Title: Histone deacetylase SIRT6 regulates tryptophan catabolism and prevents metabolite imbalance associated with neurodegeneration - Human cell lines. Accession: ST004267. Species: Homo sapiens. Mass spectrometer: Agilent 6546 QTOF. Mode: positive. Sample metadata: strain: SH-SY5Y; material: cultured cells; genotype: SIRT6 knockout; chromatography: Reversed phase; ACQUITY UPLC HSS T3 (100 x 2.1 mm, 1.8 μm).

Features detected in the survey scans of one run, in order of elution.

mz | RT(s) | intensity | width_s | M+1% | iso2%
254.823 | 166 | 4.4e4 | 36 | - | -
200.859 | 166 | 2.0e4 | 36 | - | -
264.013 | 166 | 2.0e4 | 49 | - | -
429.105 | 166 | 1.8e4 | 5 | - | -
142.900 | 166 | 1.7e4 | 38 | - | -
140.903 | 167 | 9.7e4 | 38 | - | -
112.037 | 167 | 2.5e4 | 58 | - | -
158.964 | 167 | 2.1e4 | 40 | - | -
208.891 | 167 | 1.9e4 | 38 | - | -
82.945 | 168 | 1.1e5 | 51 | - | -
134.045 | 168 | 5.2e4 | 56 | - | -
239.102 | 168 | 4.6e4 | 8 | - | -
265.111 | 168 | 3.3e4 | 46 | - | -
653.888 | 168 | 2.8e4 | 38 | - | -
218.102 | 168 | 2.4e4 | 6 | - | -
169.047 | 168 | 2.0e4 | 9 | - | -
200.091 | 169 | 4.7e4 | 5 | - | -
137.071 | 169 | 3.6e4 | 44 | - | -
262.066 | 169 | 3.2e4 | 5 | 17 | -
310.139 | 169 | 3.2e4 | 6 | - | -
148.935 | 169 | 2.6e4 | 38 | - | -
253.118 | 169 | 2.1e4 | 6 | - | -
256.058 | 169 | 2.0e4 | 5 | - | -
241.079 | 171 | 1.1e5 | 5 | - | -
217.154 | 171 | 8.6e4 | 8 | - | -
294.144 | 171 | 8.5e4 | 6 | 19 | -
372.083 | 171 | 6.8e4 | 6 | - | -
195.110 | 171 | 5.5e4 | 5 | - | -
173.128 | 171 | 5.4e4 | 5 | - | -
137.046 | 171 | 4.5e4 | 5 | - | -
305.085 | 171 | 4.4e4 | 5 | - | -
283.103 | 171 | 3.2e4 | 5 | - | -
378.094 | 171 | 2.7e4 | 6 | - | -
385.218 | 171 | 2.6e4 | 8 | - | -
316.126 | 171 | 2.4e4 | 6 | - | -
257.053 | 171 | 2.3e4 | 5 | - | -
232.154 | 171 | 2.3e4 | 5 | - | -
148.004 | 171 | 1.9e4 | 63 | - | -
97.088 | 171 | 1.9e4 | 6 | - | -
408.106 | 172 | 1.1e5 | 6 | 18 | -
430.088 | 172 | 3.9e4 | 6 | - | -
175.086 | 172 | 3.1e4 | 8 | - | -
625.004 | 172 | 2.8e4 | 83 | - | -
441.104 | 172 | 2.7e4 | 5 | - | -
378.132 | 173 | 5.6e4 | 6 | 19 | -
247.111 | 173 | 2.6e4 | 6 | - | -
125.986 | 173 | 2.0e4 | 40 | - | -
400.114 | 173 | 1.7e4 | 5 | - | -
710.137 | 174 | 3.4e4 | 8 | 31 | -
603.022 | 174 | 3.0e4 | 84 | - | -
688.155 | 174 | 2.8e4 | 8 | 29 | -
229.154 | 174 | 2.8e4 | 6 | - | -
387.234 | 174 | 2.0e4 | 6 | - | -
220.063 | 174 | 1.9e4 | 6 | - | -
732.119 | 174 | 1.9e4 | 8 | - | -
250.093 | 176 | 8.7e4 | 6 | - | -
151.035 | 176 | 2.9e4 | 41 | - | -
362.155 | 176 | 2.1e4 | 8 | - | -
199.084 | 176 | 1.9e4 | 6 | - | -
248.185 | 176 | 1.7e4 | 5 | - | -
429.245 | 177 | 3.6e4 | 6 | - | -
380.147 | 177 | 3.1e4 | 6 | - | -
577.245 | 177 | 3.0e4 | 6 | - | -
269.110 | 178 | 1.4e5 | 8 | 13 | -
267.133 | 178 | 6.1e4 | 6 | 18 | -
291.092 | 178 | 5.6e4 | 5 | - | -
230.138 | 178 | 5.4e4 | 6 | - | -
313.074 | 178 | 2.7e4 | 5 | - | -
186.112 | 179 | 9.4e4 | 5 | - | -
100.112 | 179 | 8.6e4 | 6 | - | -
174.112 | 179 | 4.2e4 | 6 | - | -
211.107 | 179 | 3.0e4 | 5 | - | -
235.111 | 179 | 1.8e4 | 6 | - | -
257.247 | 181 | 3.4e4 | 56 | - | -
186.019 | 182 | 1.1e5 | 6 | - | -
205.008 | 182 | 8.5e4 | 13 | 9 | -
560.266 | 182 | 7.3e4 | 6 | 26 | -
208.001 | 182 | 5.5e4 | 6 | - | -
122.027 | 182 | 4.7e4 | 8 | - | -
276.144 | 182 | 4.4e4 | 8 | - | -
143.068 | 182 | 4.3e4 | 5 | - | -
280.637 | 182 | 3.4e4 | 6 | 30 | -
582.248 | 182 | 3.3e4 | 6 | 27 | -
628.900 | 182 | 2.4e4 | 38 | - | -
183.026 | 182 | 2.3e4 | 15 | - | -
362.101 | 182 | 2.1e4 | 5 | - | -
443.213 | 182 | 2.0e4 | 10 | 34 | -
262.164 | 183 | 1.2e5 | 8 | 16 | -
297.107 | 183 | 5.9e4 | 9 | 18 | -
334.154 | 183 | 2.9e4 | 6 | - | -
262.966 | 183 | 2.6e4 | 13 | - | -
319.089 | 183 | 1.7e4 | 8 | - | -
606.919 | 185 | 8.1e4 | 39 | - | -
402.094 | 185 | 2.4e4 | 5 | - | -
328.095 | 185 | 2.2e4 | 10 | - | -
272.160 | 185 | 1.8e4 | 16 | - | -
238.012 | 186 | 9.9e4 | 6 | - | -
265.079 | 186 | 7.6e4 | 6 | - | -
281.074 | 186 | 6.5e4 | 6 | - | -
138.091 | 186 | 4.7e4 | 6 | - | -
311.123 | 186 | 3.7e4 | 8 | - | -
295.970 | 186 | 3.4e4 | 5 | - | -
373.207 | 186 | 3.4e4 | 8 | 25 | -
254.100 | 186 | 3.1e4 | 10 | - | -
323.037 | 186 | 1.8e4 | 5 | - | -
259.092 | 187 | 5.8e4 | 6 | - | -
73.532 | 187 | 5.1e4 | 28 | - | -
127.050 | 187 | 5.0e4 | 6 | - | -
178.107 | 188 | 3.9e4 | 6 | - | -
303.095 | 188 | 3.3e4 | 8 | - | -
164.074 | 190 | 1.0e5 | 6 | - | -
370.053 | 190 | 2.2e4 | 5 | - | -
215.048 | 190 | 1.9e4 | 6 | - | -
192.987 | 191 | 1.1e5 | 6 | - | -
338.097 | 191 | 1.1e5 | 11 | 13 | -
347.011 | 191 | 1.1e5 | 6 | - | -
692.956 | 191 | 1.1e5 | 8 | 23 | 7
684.008 | 191 | 9.3e4 | 8 | 18 | -
507.043 | 191 | 9.2e4 | 6 | - | -
328.139 | 191 | 7.6e4 | 8 | 17 | -
171.005 | 191 | 7.5e4 | 8 | - | -
325.029 | 191 | 7.4e4 | 5 | - | -
287.061 | 191 | 6.6e4 | 6 | - | -
287.073 | 191 | 6.6e4 | 6 | - | -
375.001 | 191 | 5.3e4 | 8 | 14 | -
529.025 | 191 | 5.2e4 | 6 | - | -
368.993 | 191 | 4.2e4 | 6 | - | -
227.995 | 191 | 4.0e4 | 8 | - | -
360.079 | 191 | 3.6e4 | 8 | - | -
551.007 | 191 | 3.5e4 | 5 | - | -
860.014 | 191 | 3.2e4 | 6 | 31 | -
485.060 | 191 | 3.1e4 | 5 | - | -
432.959 | 191 | 3.1e4 | 9 | - | -
714.937 | 191 | 3.0e4 | 8 | 31 | -
303.038 | 191 | 2.8e4 | 5 | - | -
749.954 | 191 | 2.8e4 | 11 | - | -
838.031 | 191 | 2.8e4 | 6 | - | -
152.023 | 191 | 2.7e4 | 4 | - | -
156.042 | 191 | 2.6e4 | 10 | - | -
106.515 | 191 | 2.5e4 | 8 | - | -
410.977 | 191 | 2.3e4 | 9 | - | -
881.995 | 191 | 2.2e4 | 5 | - | -
483.991 | 191 | 1.8e4 | 55 | - | -
150.076 | 191 | 1.7e4 | 6 | - | -
289.051 | 191 | 1.7e4 | 5 | - | -
705.990 | 192 | 8.8e4 | 9 | 21 | -
144.102 | 192 | 7.9e4 | 6 | - | -
380.148 | 192 | 7.9e4 | 6 | 15 | -
727.972 | 192 | 4.8e4 | 10 | 21 | -
509.005 | 192 | 3.2e4 | 43 | - | -
196.045 | 192 | 2.8e4 | 10 | - | -
403.229 | 192 | 2.6e4 | 6 | - | -
246.040 | 192 | 2.5e4 | 5 | - | -
208.100 | 192 | 2.0e4 | 8 | - | -
402.130 | 192 | 1.8e4 | 6 | - | -
779.028 | 192 | 1.7e4 | 8 | - | -
276.180 | 193 | 1.3e5 | 6 | 17 | -
199.057 | 193 | 1.2e5 | 6 | - | -
177.022 | 193 | 3.3e4 | 9 | - | -
304.150 | 193 | 2.9e4 | 6 | 24 | -
285.278 | 193 | 2.5e4 | 56 | 28 | -
288.191 | 193 | 2.4e4 | 6 | - | -
413.202 | 193 | 2.0e4 | 9 | - | -
214.969 | 193 | 1.7e4 | 11 | - | -
198.995 | 195 | 1.0e5 | 13 | - | -
234.972 | 195 | 7.9e4 | 13 | - | -
256.954 | 195 | 7.8e4 | 13 | - | -
367.150 | 195 | 7.1e4 | 6 | - | -
279.100 | 195 | 3.8e4 | 6 | - | -
236.969 | 195 | 2.7e4 | 11 | - | -
172.956 | 195 | 2.2e4 | 46 | - | -
222.029 | 195 | 1.8e4 | 13 | - | -
274.164 | 196 | 9.4e4 | 8 | 15 | -
368.143 | 196 | 9.4e4 | 8 | 18 | -
217.154 | 196 | 5.1e4 | 6 | - | -
346.160 | 196 | 3.2e4 | 6 | - | -
258.951 | 196 | 2.3e4 | 13 | - | -
314.912 | 196 | 2.2e4 | 9 | - | -
194.117 | 196 | 2.1e4 | 45 | - | -
425.202 | 197 | 4.7e4 | 14 | 25 | -
267.097 | 197 | 2.1e4 | 6 | - | -
381.212 | 197 | 1.8e4 | 10 | - | -
161.018 | 198 | 7.2e4 | 5 | - | -
117.054 | 198 | 5.0e4 | 5 | - | -
140.903 | 198 | 5.0e4 | 8 | - | -
81.520 | 198 | 4.4e4 | 10 | - | -
279.133 | 198 | 4.3e4 | 5 | - | -
89.507 | 198 | 4.1e4 | 28 | - | -
301.474 | 198 | 4.0e4 | 10 | 26 | -
348.176 | 198 | 2.2e4 | 5 | - | -
578.923 | 198 | 1.8e4 | 11 | - | -
347.142 | 198 | 1.8e4 | 5 | - | -
90.976 | 200 | 9.6e4 | 11 | - | -
573.948 | 200 | 8.3e4 | 31 | - | -
606.919 | 200 | 8.2e4 | 11 | 18 | -
138.906 | 200 | 8.1e4 | 8 | - | -
262.165 | 200 | 7.0e4 | 6 | - | -
394.127 | 200 | 5.1e4 | 8 | 19 | 26
595.929 | 200 | 5.0e4 | 6 | - | -
408.106 | 200 | 3.5e4 | 10 | 24 | -
